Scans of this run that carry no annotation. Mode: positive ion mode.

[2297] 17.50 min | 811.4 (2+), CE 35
666.1 → 0.223
679.8 → 0.427
680.4 → 0.479
681.0 → 0.172
722.6 → 0.208
736.4 → 0.999
737.0 → 1.000
737.8 → 0.161
788.1 → 0.304
793.4 → 0.210
1065.5 → 0.167
1164.6 → 0.274
1165.5 → 0.195
1221.6 → 0.154

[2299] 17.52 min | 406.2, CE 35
131.2 → 0.065
145.2 → 0.014
149.0 → 0.012
191.2 → 0.034
209.2 → 1.000
371.0 → 0.016

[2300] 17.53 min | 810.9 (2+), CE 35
666.1 → 0.201
680.1 → 0.733
680.9 → 0.092
722.6 → 0.151
727.7 → 0.107
736.7 → 1.000
737.6 → 0.174
788.2 → 0.194
793.3 → 0.088
1065.5 → 0.090
1164.6 → 0.241
1165.6 → 0.106
1221.6 → 0.091
1222.7 → 0.070

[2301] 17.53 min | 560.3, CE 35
273.4 → 0.010
335.1 → 0.016
345.2 → 0.047
363.2 → 0.073
381.1 → 1.000
382.2 → 0.047

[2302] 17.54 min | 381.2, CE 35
273.3 → 0.018
299.3 → 0.021
312.0 → 1.000
313.0 → 0.155
314.2 → 0.115
317.2 → 0.081
335.1 → 0.056
345.1 → 0.172
346.2 → 0.023
363.1 → 0.208
364.2 → 0.019

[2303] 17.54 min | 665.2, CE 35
255.2 → 0.794
256.3 → 0.092
417.3 → 0.097
418.2 → 0.036
469.0 → 0.014
503.1 → 1.000
504.2 → 0.135
542.3 → 0.023
578.9 → 0.026
608.4 → 0.015
620.8 → 0.017
621.7 → 0.028
647.0 → 0.017
648.0 → 0.020

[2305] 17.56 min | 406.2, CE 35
131.1 → 0.066
191.2 → 0.035
209.1 → 1.000
370.7 → 0.010

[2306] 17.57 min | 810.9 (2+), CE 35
665.8 → 0.163
666.5 → 0.181
679.8 → 0.653
680.6 → 0.544
722.4 → 0.179
723.1 → 0.217
736.4 → 1.000
737.1 → 0.901
787.9 → 0.152
788.6 → 0.184
1065.6 → 0.180
1164.6 → 0.323
1165.6 → 0.170
1221.6 → 0.166

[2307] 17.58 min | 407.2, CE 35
131.1 → 0.051
191.1 → 0.034
209.1 → 1.000
210.1 → 0.123
371.0 → 0.021

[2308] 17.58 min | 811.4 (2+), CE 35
666.1 → 0.174
680.1 → 0.626
681.0 → 0.146
722.7 → 0.188
736.6 → 1.000
737.6 → 0.230
788.1 → 0.193
793.7 → 0.068
1065.5 → 0.098
1066.5 → 0.071
1164.6 → 0.196
1165.6 → 0.110
1221.6 → 0.073
1222.6 → 0.059

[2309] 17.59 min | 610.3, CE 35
195.1 → 0.147
236.2 → 0.089
365.3 → 0.117
366.3 → 0.054
368.3 → 0.102
395.3 → 0.042
397.3 → 0.996
398.3 → 0.224
399.3 → 0.039
436.1 → 0.124
448.3 → 1.000
449.3 → 0.211
577.4 → 0.217
578.3 → 0.070

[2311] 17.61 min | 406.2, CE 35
131.1 → 0.064
191.2 → 0.041
209.1 → 1.000
227.1 → 0.020

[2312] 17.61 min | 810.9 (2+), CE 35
666.1 → 0.171
680.1 → 0.612
681.0 → 0.156
722.4 → 0.071
723.1 → 0.069
736.7 → 1.000
737.6 → 0.211
788.2 → 0.110
793.1 → 0.065
1065.5 → 0.073
1164.6 → 0.162
1165.6 → 0.112
1221.7 → 0.061
1222.6 → 0.056

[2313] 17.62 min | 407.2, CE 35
131.1 → 0.056
191.2 → 0.030
209.1 → 1.000
210.2 → 0.110
227.1 → 0.042
388.1 → 0.010

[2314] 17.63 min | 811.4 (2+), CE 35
665.8 → 0.146
666.7 → 0.145
680.1 → 0.877
681.1 → 0.148
722.6 → 0.231
736.4 → 0.822
737.1 → 1.000
738.1 → 0.138
787.8 → 0.164
788.6 → 0.167
793.3 → 0.126
1164.5 → 0.283
1165.6 → 0.187
1221.7 → 0.147

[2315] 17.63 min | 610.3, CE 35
195.1 → 0.169
236.2 → 0.086
365.3 → 0.116
366.2 → 0.047
368.3 → 0.096
396.5 → 0.094
397.3 → 1.000
398.3 → 0.240
436.4 → 0.119
448.3 → 0.969
449.3 → 0.242
450.4 → 0.060
577.3 → 0.240
578.3 → 0.072

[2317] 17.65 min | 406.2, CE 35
131.2 → 0.062
149.1 → 0.012
191.1 → 0.070
209.2 → 1.000
227.1 → 0.298
371.2 → 0.015
388.2 → 0.014
389.0 → 0.022

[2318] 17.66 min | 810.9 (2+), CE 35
665.9 → 0.081
666.5 → 0.129
679.9 → 0.407
680.6 → 0.357
722.7 → 0.175
736.7 → 1.000
737.7 → 0.156
788.2 → 0.158
994.5 → 0.073
1065.5 → 0.079
1066.5 → 0.060
1164.6 → 0.182
1165.6 → 0.093
1221.6 → 0.101

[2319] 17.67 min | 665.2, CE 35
255.1 → 1.000
256.1 → 0.125
417.2 → 0.348
418.2 → 0.061
503.1 → 0.145
579.0 → 0.023

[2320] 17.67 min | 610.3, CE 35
195.2 → 0.131
236.2 → 0.077
365.3 → 0.138
366.3 → 0.047
368.2 → 0.102
396.4 → 0.085
397.2 → 0.973
398.3 → 0.262
436.3 → 0.096
448.3 → 1.000
449.3 → 0.224
577.3 → 0.260
578.3 → 0.092
592.3 → 0.043

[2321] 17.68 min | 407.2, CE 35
131.1 → 0.029
191.2 → 0.096
192.2 → 0.012
209.2 → 0.666
210.2 → 0.072
227.1 → 1.000
228.2 → 0.101
371.0 → 0.016
388.3 → 0.045
389.0 → 0.080

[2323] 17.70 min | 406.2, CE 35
131.2 → 0.015
191.2 → 0.072
209.1 → 0.286
227.1 → 1.000
388.7 → 0.072

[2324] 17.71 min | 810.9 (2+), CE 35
665.9 → 0.089
666.6 → 0.127
679.8 → 0.427
680.5 → 0.349
722.7 → 0.198
736.6 → 1.000
737.5 → 0.177
788.0 → 0.125
788.7 → 0.117
793.2 → 0.090
1065.6 → 0.096
1164.6 → 0.215
1165.7 → 0.107
1221.6 → 0.098

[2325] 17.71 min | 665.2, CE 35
255.1 → 1.000
256.2 → 0.125
417.2 → 0.337
418.3 → 0.047
503.2 → 0.125
504.1 → 0.022
579.2 → 0.022

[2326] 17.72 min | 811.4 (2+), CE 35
666.1 → 0.136
667.0 → 0.045
680.1 → 0.479
681.1 → 0.131
722.7 → 0.162
736.7 → 1.000
737.5 → 0.170
788.1 → 0.111
788.9 → 0.040
1065.5 → 0.066
1164.5 → 0.163
1165.6 → 0.100
1221.6 → 0.082
1222.6 → 0.058

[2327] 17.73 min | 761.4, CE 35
413.4 → 0.140
444.3 → 0.199
462.5 → 0.142
482.2 → 0.104
494.1 → 0.121
498.1 → 0.178
528.3 → 0.271
575.3 → 0.189
593.2 → 0.429
611.2 → 0.595
629.4 → 0.680
726.3 → 0.138
743.4 → 1.000
744.3 → 0.571

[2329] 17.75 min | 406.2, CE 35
191.2 → 0.042
209.3 → 0.084
227.1 → 1.000
388.2 → 0.017
388.8 → 0.060

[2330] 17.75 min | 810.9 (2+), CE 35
666.1 → 0.180
680.1 → 0.563
681.0 → 0.125
722.7 → 0.128
736.6 → 1.000
737.6 → 0.255
788.2 → 0.167
793.2 → 0.066
794.0 → 0.051
1065.5 → 0.098
1164.5 → 0.198
1165.6 → 0.105
1221.5 → 0.068
1222.7 → 0.064

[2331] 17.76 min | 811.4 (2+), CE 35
666.1 → 0.180
680.1 → 0.654
681.2 → 0.112
722.4 → 0.118
723.2 → 0.086
736.6 → 1.000
737.6 → 0.248
788.1 → 0.184
793.5 → 0.090
1065.5 → 0.091
1066.6 → 0.062
1164.5 → 0.220
1165.6 → 0.115
1221.7 → 0.072

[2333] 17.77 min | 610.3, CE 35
195.1 → 0.126
236.2 → 0.109
365.2 → 0.114
366.3 → 0.057
368.3 → 0.113
395.3 → 0.048
397.2 → 1.000
398.3 → 0.230
399.3 → 0.054
436.3 → 0.103
448.3 → 0.933
449.4 → 0.192
577.3 → 0.218
578.4 → 0.078

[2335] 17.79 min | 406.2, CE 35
191.2 → 0.037
209.2 → 0.080
227.2 → 1.000
228.2 → 0.019
388.2 → 0.025
388.9 → 0.070

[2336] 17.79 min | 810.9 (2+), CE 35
666.1 → 0.152
667.1 → 0.069
680.1 → 0.534
681.1 → 0.137
722.7 → 0.164
727.8 → 0.064
736.7 → 1.000
737.6 → 0.176
788.1 → 0.167
793.2 → 0.072
1065.5 → 0.078
1164.7 → 0.173
1165.7 → 0.113
1221.6 → 0.092

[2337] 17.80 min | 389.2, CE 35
140.3 → 0.025
169.3 → 0.014
209.3 → 0.014
227.2 → 0.233
288.3 → 0.016
297.3 → 0.025
308.0 → 0.020
320.0 → 0.016
328.5 → 0.018
353.2 → 0.020
360.1 → 0.060
371.1 → 1.000
372.3 → 0.266
373.4 → 0.063

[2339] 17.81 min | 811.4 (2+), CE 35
666.1 → 0.182
680.1 → 0.652
681.1 → 0.149
722.7 → 0.157
736.7 → 1.000
737.6 → 0.195
788.2 → 0.215
793.7 → 0.075
994.4 → 0.059
1065.6 → 0.082
1066.5 → 0.055
1164.6 → 0.198
1165.6 → 0.113
1221.7 → 0.098

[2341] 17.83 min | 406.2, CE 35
191.2 → 0.033
209.1 → 0.059
227.1 → 1.000
388.1 → 0.031
388.9 → 0.102

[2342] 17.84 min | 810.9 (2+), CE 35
665.8 → 0.162
666.6 → 0.150
680.1 → 1.000
681.1 → 0.198
722.3 → 0.154
723.2 → 0.186
736.4 → 0.898
737.2 → 0.915
788.1 → 0.290
793.2 → 0.110
1065.6 → 0.134
1164.6 → 0.289
1165.6 → 0.193
1221.6 → 0.133

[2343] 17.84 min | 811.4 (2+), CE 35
666.1 → 0.151
680.1 → 0.466
681.0 → 0.128
722.4 → 0.074
723.1 → 0.069
736.7 → 1.000
737.6 → 0.128
788.1 → 0.130
789.2 → 0.068
793.7 → 0.065
1065.6 → 0.087
1164.6 → 0.155
1165.6 → 0.100
1221.6 → 0.078

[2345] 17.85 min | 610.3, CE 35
195.2 → 0.150
236.3 → 0.059
365.3 → 0.132
366.4 → 0.042
368.2 → 0.103
395.4 → 0.031
397.2 → 1.000
398.3 → 0.189
436.2 → 0.106
448.3 → 0.750
449.3 → 0.231
577.5 → 0.216
578.4 → 0.059
591.5 → 0.041

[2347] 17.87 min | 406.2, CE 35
191.1 → 0.026
209.2 → 0.050
227.1 → 1.000
388.0 → 0.014
388.7 → 0.108

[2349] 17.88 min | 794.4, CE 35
227.1 → 0.197
273.4 → 0.027
388.7 → 0.168
389.3 → 0.020
405.2 → 0.022
406.1 → 1.000
550.0 → 0.031
625.9 → 0.032
706.3 → 0.025
730.0 → 0.023
776.4 → 0.053
777.4 → 0.029

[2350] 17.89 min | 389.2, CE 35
131.2 → 0.017
163.2 → 0.027
167.2 → 0.013
191.3 → 0.038
208.6 → 0.019
209.3 → 0.078
227.1 → 1.000
308.1 → 0.024
317.2 → 0.012
344.1 → 0.013
353.1 → 0.019
371.2 → 0.499
372.1 → 0.069

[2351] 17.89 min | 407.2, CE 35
191.1 → 0.017
209.2 → 0.028
227.1 → 1.000
228.2 → 0.105
388.0 → 0.018
388.8 → 0.165
389.9 → 0.019

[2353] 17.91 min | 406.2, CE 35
191.2 → 0.025
209.2 → 0.046
227.1 → 1.000
388.2 → 0.028
388.8 → 0.098

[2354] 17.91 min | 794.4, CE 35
227.2 → 0.335
329.4 → 0.017
388.8 → 0.202
405.5 → 0.074
406.2 → 1.000
569.3 → 0.011
611.4 → 0.018
729.9 → 0.025
730.6 → 0.020
741.6 → 0.012
776.4 → 0.024
777.5 → 0.014

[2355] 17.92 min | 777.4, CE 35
227.2 → 0.809
236.3 → 0.077
323.4 → 0.065
371.3 → 0.179
387.1 → 0.099
388.5 → 0.490
389.2 → 0.060
533.2 → 0.086
550.7 → 0.331
583.3 → 0.058
596.9 → 1.000
632.2 → 0.077
649.5 → 0.065
741.0 → 0.327

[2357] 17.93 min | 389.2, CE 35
163.1 → 0.033
167.0 → 0.012
191.3 → 0.061
208.4 → 0.019
209.2 → 0.053
227.1 → 1.000
305.2 → 0.017
353.3 → 0.037
370.1 → 0.015
371.3 → 0.242
372.2 → 0.038

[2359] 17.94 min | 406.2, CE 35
191.2 → 0.019
209.2 → 0.053
227.1 → 1.000
388.7 → 0.123

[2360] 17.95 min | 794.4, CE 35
227.2 → 0.498
280.9 → 0.022
387.2 → 0.038
388.6 → 0.253
389.3 → 0.014
392.5 → 0.015
405.6 → 0.284
406.2 → 1.000
509.6 → 0.012
518.2 → 0.047
521.7 → 0.013
600.7 → 0.031
713.9 → 0.031
721.3 → 0.105

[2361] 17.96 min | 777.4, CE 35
227.1 → 0.711
249.2 → 0.138
371.3 → 0.073
373.1 → 0.061
388.8 → 1.000
531.4 → 0.104
533.3 → 0.210
550.8 → 0.439
597.0 → 0.533
614.9 → 0.079
616.2 → 0.059
646.4 → 0.099
697.1 → 0.196
701.6 → 0.058

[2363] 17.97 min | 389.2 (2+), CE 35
163.1 → 0.035
191.3 → 0.048
209.2 → 0.104
227.2 → 1.000
275.1 → 0.010
307.9 → 0.010
335.1 → 0.029
353.3 → 0.077
371.2 → 0.192
372.2 → 0.019

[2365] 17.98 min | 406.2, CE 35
191.3 → 0.025
209.2 → 0.051
227.1 → 1.000
388.6 → 0.124

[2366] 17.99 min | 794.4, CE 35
227.2 → 0.308
388.5 → 0.207
389.1 → 0.089
406.2 → 1.000
615.1 → 0.023
631.3 → 0.018
693.4 → 0.029
769.2 → 0.072

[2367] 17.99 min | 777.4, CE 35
227.1 → 1.000
387.5 → 0.182
388.3 → 0.174
434.5 → 0.171
529.5 → 0.171
533.2 → 0.219
543.5 → 0.165
551.2 → 0.181
581.4 → 0.238
596.7 → 0.406
608.7 → 0.186
612.1 → 0.206
614.2 → 0.204
707.9 → 0.255

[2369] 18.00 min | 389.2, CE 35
163.0 → 0.097
167.2 → 0.024
191.2 → 0.039
209.2 → 0.093
227.1 → 1.000
308.2 → 0.031
353.3 → 0.020
354.3 → 0.015
359.6 → 0.017
370.4 → 0.030
371.2 → 0.118
372.0 → 0.019
373.0 → 0.035
374.4 → 0.014

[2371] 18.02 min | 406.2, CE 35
191.3 → 0.027
209.2 → 0.063
227.1 → 1.000
387.9 → 0.016
388.7 → 0.122

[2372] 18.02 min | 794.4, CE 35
227.3 → 0.761
232.2 → 0.021
352.6 → 0.045
373.4 → 0.042
388.8 → 0.129
406.1 → 1.000
532.4 → 0.060
539.3 → 0.048
596.2 → 0.036
609.8 → 0.133
674.7 → 0.064
749.1 → 0.017
750.3 → 0.115
763.7 → 0.187

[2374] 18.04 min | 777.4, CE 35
227.3 → 0.489
239.1 → 0.583
360.4 → 0.926
454.0 → 0.714
509.8 → 0.598
550.6 → 1.000
551.2 → 0.612
564.8 → 0.582
580.8 → 0.428
621.8 → 0.729
712.4 → 0.867
741.9 → 0.513
756.5 → 0.547
759.2 → 0.616

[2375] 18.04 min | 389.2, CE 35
131.1 → 0.139
163.1 → 0.247
191.2 → 0.089
209.2 → 0.083
226.6 → 0.120
227.2 → 1.000
231.4 → 0.043
321.9 → 0.047
347.1 → 0.073
351.9 → 0.047
353.1 → 0.115
370.6 → 0.229
371.4 → 0.186
372.9 → 0.086

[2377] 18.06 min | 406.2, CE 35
191.1 → 0.022
209.2 → 0.104
227.1 → 1.000
387.8 → 0.017
388.8 → 0.116

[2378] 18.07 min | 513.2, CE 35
187.2 → 0.029
203.2 → 0.016
213.1 → 0.016
217.1 → 0.017
229.2 → 0.021
231.1 → 0.015
247.1 → 0.161
265.2 → 0.447
372.9 → 0.016
433.2 → 0.016
459.2 → 0.027
477.1 → 0.279
495.1 → 1.000
496.1 → 0.015

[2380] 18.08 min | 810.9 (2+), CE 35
666.1 → 0.151
680.1 → 0.562
681.0 → 0.095
722.7 → 0.142
727.8 → 0.069
736.6 → 1.000
737.6 → 0.187
788.1 → 0.149
793.7 → 0.089
1065.6 → 0.073
1164.5 → 0.167
1165.5 → 0.135
1221.6 → 0.091
1222.6 → 0.073

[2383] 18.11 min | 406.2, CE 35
191.2 → 0.020
209.2 → 0.113
227.1 → 1.000
387.4 → 0.011
388.2 → 0.024
388.8 → 0.106

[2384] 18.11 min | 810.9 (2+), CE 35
666.1 → 0.228
680.1 → 0.632
681.1 → 0.109
722.7 → 0.162
727.7 → 0.054
736.6 → 1.000
737.6 → 0.190
787.9 → 0.102
788.6 → 0.096
1065.5 → 0.065
1164.6 → 0.191
1165.6 → 0.086
1221.6 → 0.101
1222.6 → 0.053

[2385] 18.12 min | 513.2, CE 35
191.2 → 0.031
199.2 → 0.033
203.2 → 0.032
217.2 → 0.030
229.2 → 0.026
231.0 → 0.027
247.1 → 0.188
249.2 → 0.030
265.2 → 0.532
447.1 → 0.025
477.0 → 0.386
494.3 → 0.256
495.1 → 1.000
496.1 → 0.047

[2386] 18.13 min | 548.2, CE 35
211.2 → 0.016
231.2 → 0.015
247.2 → 0.075
265.2 → 0.173
341.3 → 0.016
434.5 → 0.039
477.0 → 0.137
495.0 → 0.744
495.9 → 0.023
512.2 → 0.168
513.0 → 1.000
520.7 → 0.015
530.0 → 0.026
535.6 → 0.036

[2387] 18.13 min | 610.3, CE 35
195.1 → 0.173
236.3 → 0.080
365.2 → 0.130
366.3 → 0.053
368.2 → 0.110
395.3 → 0.040
396.6 → 0.112
397.3 → 1.000
398.3 → 0.270
436.2 → 0.127
448.3 → 0.980
449.3 → 0.247
577.3 → 0.262
578.4 → 0.091

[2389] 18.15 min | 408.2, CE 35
193.2 → 0.033
209.2 → 0.012
210.2 → 0.011
211.2 → 0.415
227.1 → 0.087
228.3 → 0.370
229.0 → 1.000
388.5 → 0.010
389.5 → 0.066
390.8 → 0.743

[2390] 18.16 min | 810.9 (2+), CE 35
666.2 → 0.196
680.0 → 0.514
680.9 → 0.147
722.7 → 0.173
727.7 → 0.056
736.7 → 1.000
737.7 → 0.142
788.0 → 0.114
788.6 → 0.090
1065.6 → 0.067
1164.6 → 0.189
1165.6 → 0.110
1221.6 → 0.086
1222.6 → 0.061

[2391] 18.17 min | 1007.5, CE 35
355.3 → 0.130
502.4 → 0.199
541.2 → 0.139
607.3 → 1.000
608.4 → 0.248
708.3 → 0.213
737.4 → 0.128
755.3 → 0.184
811.0 → 0.989
884.3 → 0.309
885.4 → 0.144
902.4 → 0.716
903.4 → 0.160
989.3 → 0.144

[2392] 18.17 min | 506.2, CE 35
269.2 → 0.038
298.2 → 0.034
315.2 → 1.000
316.3 → 0.180
401.1 → 0.075
402.1 → 0.030
460.2 → 0.063
461.2 → 0.285
462.3 → 0.091
478.2 → 0.525
479.3 → 0.150
488.1 → 0.055
489.2 → 0.589
490.2 → 0.158

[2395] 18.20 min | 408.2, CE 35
193.1 → 0.037
211.1 → 0.284
227.0 → 0.035
228.9 → 1.000
372.7 → 0.011
388.9 → 0.023
390.7 → 0.429

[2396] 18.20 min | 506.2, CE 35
269.3 → 0.054
298.3 → 0.013
315.2 → 1.000
316.2 → 0.153
401.2 → 0.027
402.2 → 0.017
460.3 → 0.073
461.3 → 0.287
462.3 → 0.084
478.2 → 0.506
479.3 → 0.138
488.2 → 0.044
489.2 → 0.513
490.3 → 0.144

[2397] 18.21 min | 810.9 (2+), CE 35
665.8 → 0.206
666.6 → 0.235
679.8 → 0.673
680.6 → 0.576
722.5 → 0.137
723.3 → 0.146
736.4 → 0.995
737.1 → 1.000
788.0 → 0.172
788.6 → 0.194
793.1 → 0.137
1164.6 → 0.347
1165.5 → 0.235
1221.6 → 0.147

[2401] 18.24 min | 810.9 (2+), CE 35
666.1 → 0.196
680.1 → 0.661
681.0 → 0.123
722.6 → 0.177
727.7 → 0.073
736.6 → 1.000
737.5 → 0.219
788.1 → 0.188
789.0 → 0.063
793.6 → 0.095
1065.5 → 0.098
1164.6 → 0.210
1165.6 → 0.108
1221.6 → 0.103

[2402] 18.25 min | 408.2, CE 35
193.2 → 0.034
211.2 → 0.212
227.3 → 0.013
229.0 → 1.000
389.1 → 0.029
390.1 → 0.053
390.8 → 0.140

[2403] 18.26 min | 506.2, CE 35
257.2 → 0.015
269.2 → 0.046
315.2 → 1.000
316.2 → 0.183
460.4 → 0.087
461.2 → 0.313
462.3 → 0.119
478.2 → 0.506
479.3 → 0.127
486.9 → 0.026
488.1 → 0.097
489.2 → 0.586
490.3 → 0.191
492.7 → 0.024

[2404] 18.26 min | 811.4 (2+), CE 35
665.9 → 0.100
666.6 → 0.095
679.9 → 0.307
680.6 → 0.319
722.7 → 0.179
736.7 → 1.000
737.6 → 0.211
788.2 → 0.193
793.2 → 0.073
1065.6 → 0.085
1164.5 → 0.177
1165.5 → 0.125
1221.6 → 0.076
1222.6 → 0.061

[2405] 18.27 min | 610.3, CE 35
195.2 → 0.167
236.2 → 0.059
365.3 → 0.158
368.4 → 0.064
396.6 → 0.134
397.3 → 0.945
398.4 → 0.236
436.2 → 0.138
448.3 → 1.000
449.3 → 0.244
450.3 → 0.050
577.3 → 0.227
578.3 → 0.094
592.4 → 0.051

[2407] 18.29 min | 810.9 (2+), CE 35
665.8 → 0.113
666.6 → 0.107
680.1 → 0.571
681.1 → 0.118
722.6 → 0.133
727.8 → 0.056
736.6 → 1.000
737.6 → 0.152
788.3 → 0.176
793.6 → 0.049
1065.5 → 0.078
1164.6 → 0.190
1165.6 → 0.114
1221.7 → 0.110

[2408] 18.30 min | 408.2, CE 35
133.1 → 0.018
151.3 → 0.012
193.2 → 0.025
211.3 → 0.211
227.0 → 0.014
229.1 → 1.000
230.2 → 0.010
342.1 → 0.011
389.2 → 0.072
390.2 → 0.049
390.9 → 0.113

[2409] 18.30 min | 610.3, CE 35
195.1 → 0.125
236.3 → 0.043
365.2 → 0.125
366.3 → 0.040
368.2 → 0.067
395.3 → 0.035
397.2 → 1.000
398.3 → 0.228
434.3 → 0.032
436.2 → 0.130
448.3 → 0.834
449.3 → 0.201
577.3 → 0.197
578.3 → 0.061

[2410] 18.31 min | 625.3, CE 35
195.3 → 0.063
322.2 → 0.047
324.3 → 0.036
381.3 → 0.059
395.4 → 0.137
396.2 → 0.054
413.3 → 0.471
414.3 → 0.102
558.3 → 0.051
593.2 → 0.146
594.4 → 0.060
606.2 → 0.139
607.3 → 1.000
608.4 → 0.266

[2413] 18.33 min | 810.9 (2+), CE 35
665.9 → 0.110
666.5 → 0.105
680.1 → 0.619
681.1 → 0.097
722.7 → 0.159
736.6 → 1.000
737.6 → 0.181
788.0 → 0.132
788.6 → 0.070
793.3 → 0.064
1065.5 → 0.084
1164.6 → 0.169
1165.7 → 0.104
1221.6 → 0.074

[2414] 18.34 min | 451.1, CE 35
243.2 → 0.120
271.1 → 0.259
289.0 → 1.000
290.1 → 0.013
331.2 → 0.083
379.0 → 0.014
397.3 → 0.015
415.0 → 0.046
432.5 → 0.031
433.2 → 0.082

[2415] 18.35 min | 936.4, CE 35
355.2 → 0.113
502.3 → 0.105
589.2 → 0.064
590.4 → 0.059
607.3 → 1.000
608.3 → 0.234
617.3 → 0.058
684.4 → 0.211
708.3 → 0.279
813.3 → 0.215
814.3 → 0.074
831.4 → 0.606
832.4 → 0.209
918.3 → 0.123

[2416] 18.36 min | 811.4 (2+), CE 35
666.0 → 0.140
680.0 → 0.483
681.1 → 0.110
722.6 → 0.122
727.7 → 0.056
736.6 → 1.000
737.6 → 0.208
787.8 → 0.086
788.5 → 0.126
793.2 → 0.055
1065.6 → 0.081
1164.6 → 0.174
1165.6 → 0.082
1221.7 → 0.071

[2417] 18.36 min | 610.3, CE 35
195.1 → 0.156
236.2 → 0.070
365.3 → 0.104
366.3 → 0.059
368.3 → 0.110
396.5 → 0.063
397.3 → 1.000
398.3 → 0.235
436.2 → 0.122
448.3 → 0.928
449.2 → 0.234
450.3 → 0.050
577.2 → 0.214
578.3 → 0.076

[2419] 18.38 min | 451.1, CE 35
243.2 → 0.088
271.1 → 0.292
289.1 → 1.000
313.2 → 0.027
331.1 → 0.068
355.2 → 0.020
387.1 → 0.013
415.1 → 0.047
416.2 → 0.010
433.1 → 0.107
434.2 → 0.013

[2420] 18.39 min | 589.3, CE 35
235.2 → 0.062
253.1 → 0.085
265.2 → 0.110
283.1 → 0.172
307.1 → 0.155
373.1 → 0.114
377.3 → 0.109
409.1 → 0.084
455.3 → 0.183
535.1 → 0.204
552.4 → 0.091
553.0 → 0.540
570.3 → 0.257
571.0 → 1.000

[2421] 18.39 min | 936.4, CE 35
355.2 → 0.106
502.3 → 0.118
589.4 → 0.062
607.3 → 1.000
608.3 → 0.194
684.4 → 0.206
708.4 → 0.203
709.5 → 0.093
813.4 → 0.163
814.4 → 0.084
831.3 → 0.647
832.4 → 0.125
918.4 → 0.129
919.5 → 0.065

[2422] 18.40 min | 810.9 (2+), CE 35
666.1 → 0.201
667.0 → 0.056
680.1 → 0.583
681.1 → 0.098
722.7 → 0.203
727.7 → 0.056
736.6 → 1.000
737.6 → 0.210
788.2 → 0.114
1065.5 → 0.076
1164.6 → 0.195
1165.7 → 0.109
1221.6 → 0.101
1222.7 → 0.055

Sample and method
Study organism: Glycine max
Mass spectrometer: LTQ-FT (Thermo Fisher Scientific)
Sample: organism: Glycine max; cultivar: Koitozairai; tissue: green seed
Dataset: Comparison of seed metabolites among soybean varieties
